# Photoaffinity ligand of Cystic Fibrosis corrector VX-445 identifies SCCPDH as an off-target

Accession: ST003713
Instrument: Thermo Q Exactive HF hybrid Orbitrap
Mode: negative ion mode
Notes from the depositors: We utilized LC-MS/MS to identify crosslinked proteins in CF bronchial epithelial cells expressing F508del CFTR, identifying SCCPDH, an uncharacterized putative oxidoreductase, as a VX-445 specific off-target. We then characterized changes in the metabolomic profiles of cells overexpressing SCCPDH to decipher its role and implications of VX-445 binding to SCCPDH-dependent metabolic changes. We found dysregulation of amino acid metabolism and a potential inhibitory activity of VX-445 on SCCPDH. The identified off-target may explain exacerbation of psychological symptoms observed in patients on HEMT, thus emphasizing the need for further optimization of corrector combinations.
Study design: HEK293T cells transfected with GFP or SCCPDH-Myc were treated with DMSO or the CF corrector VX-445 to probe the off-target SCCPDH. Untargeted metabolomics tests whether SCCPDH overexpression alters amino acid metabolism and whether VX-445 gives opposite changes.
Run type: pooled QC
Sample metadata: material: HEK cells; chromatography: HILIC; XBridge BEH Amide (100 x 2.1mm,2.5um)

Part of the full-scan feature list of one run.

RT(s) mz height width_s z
467 115.003 4.7e4 6 -
468 170.991 1.1e5 11 -
468 317.007 3.2e4 8 -
468 129.038 1.8e5 3 -
468 96.970 2.6e5 3 -
468 147.042 9.7e4 5 -
468 316.084 6.8e4 7 -
468 211.006 2.7e4 7 -
468 191.019 7.8e4 9 -
468 202.997 5.4e4 3 -
468 235.003 5.2e4 9 -
468 232.932 4.1e4 13 -
469 337.063 2.2e5 8 -
469 78.959 1.3e5 3 -
469 266.005 7.2e4 9 -
469 94.995 5.9e4 4 -
469 331.046 5.1e4 6 -
469 359.045 3.8e4 8 -
469 334.998 3.0e4 9 -
469 420.199 6.4e4 4 -
469 90.010 6.4e4 145 -
469 369.000 6.1e4 8 -
469 129.019 4.8e4 6 -
469 244.023 4.6e4 7 -
469 452.171 4.4e4 4 -
469 371.001 4.0e4 7 -
469 506.098 3.6e4 7 -
469 285.001 3.6e4 12 -
469 367.004 2.8e4 5 -
469 347.019 1.1e5 7 -
469 349.019 7.2e4 6 -
469 316.044 5.2e4 6 -
469 96.970 2.3e5 1 -
469 293.099 1.2e5 6 -
469 168.027 6.7e4 11 -
469 202.997 6.2e4 6 -
469 338.067 2.8e4 6 -
470 484.117 4.2e4 6 -
470 148.052 3.9e4 3 -
470 346.011 1.6e5 6 -
470 338.026 4.3e4 8 -
470 220.988 4.0e4 8 -
470 331.055 2.9e4 6 -
470 138.984 2.5e5 1 -
470 118.050 1.5e5 5 -
470 201.981 1.0e5 6 -
470 515.046 5.4e4 6 1
470 184.970 5.1e4 3 -
470 214.033 4.5e4 11 -
470 267.010 3.6e4 9 -
470 435.040 3.0e4 8 -
470 243.977 2.9e4 4 -
470 372.996 2.7e4 5 -
471 168.990 2.8e5 5 -
471 286.974 1.1e5 8 -
471 246.971 7.8e4 3 1
471 268.916 6.1e4 3 -
471 118.917 5.6e4 3 -
471 227.960 5.4e4 2 -
471 165.960 5.3e4 3 -
471 146.079 3.5e4 8 -
471 351.014 3.4e4 6 -
471 96.970 2.4e5 5 -
471 343.995 4.8e4 5 -
472 74.025 5.3e4 6 -
472 187.941 8.2e4 16 -
472 414.079 6.8e4 4 -
472 188.981 3.5e4 12 -
472 252.994 3.4e4 9 -
474 112.985 2.2e5 2 -
474 144.923 1.7e5 1 -
474 344.969 8.0e4 5 -
474 134.894 6.8e4 2 -
474 106.041 5.4e4 2 -
474 216.854 3.0e4 2 -
474 243.028 2.8e4 6 -
477 403.149 4.4e4 6 1
477 131.046 2.6e5 6 1
477 144.923 2.0e5 2 -
477 101.934 6.7e4 2 -
478 242.080 2.6e5 6 1
478 113.035 3.4e4 6 -
478 217.083 3.7e4 5 -
479 370.089 4.0e4 6 -
480 195.008 7.7e4 5 -
481 171.946 3.9e4 12 -
481 99.926 1.2e5 4 -
482 207.931 3.1e4 22 -
486 115.920 2.5e5 3 -
486 134.894 7.7e4 2 -
486 101.934 6.2e4 2 -
486 118.923 5.2e4 3 -
486 173.926 4.1e4 15 -
486 136.891 2.9e4 2 -
486 118.918 2.8e4 3 -
487 383.115 4.7e4 6 1
487 146.965 5.5e4 9 -
487 131.082 1.2e5 5 1
487 174.088 1.0e5 5 1
488 203.067 2.9e4 7 -
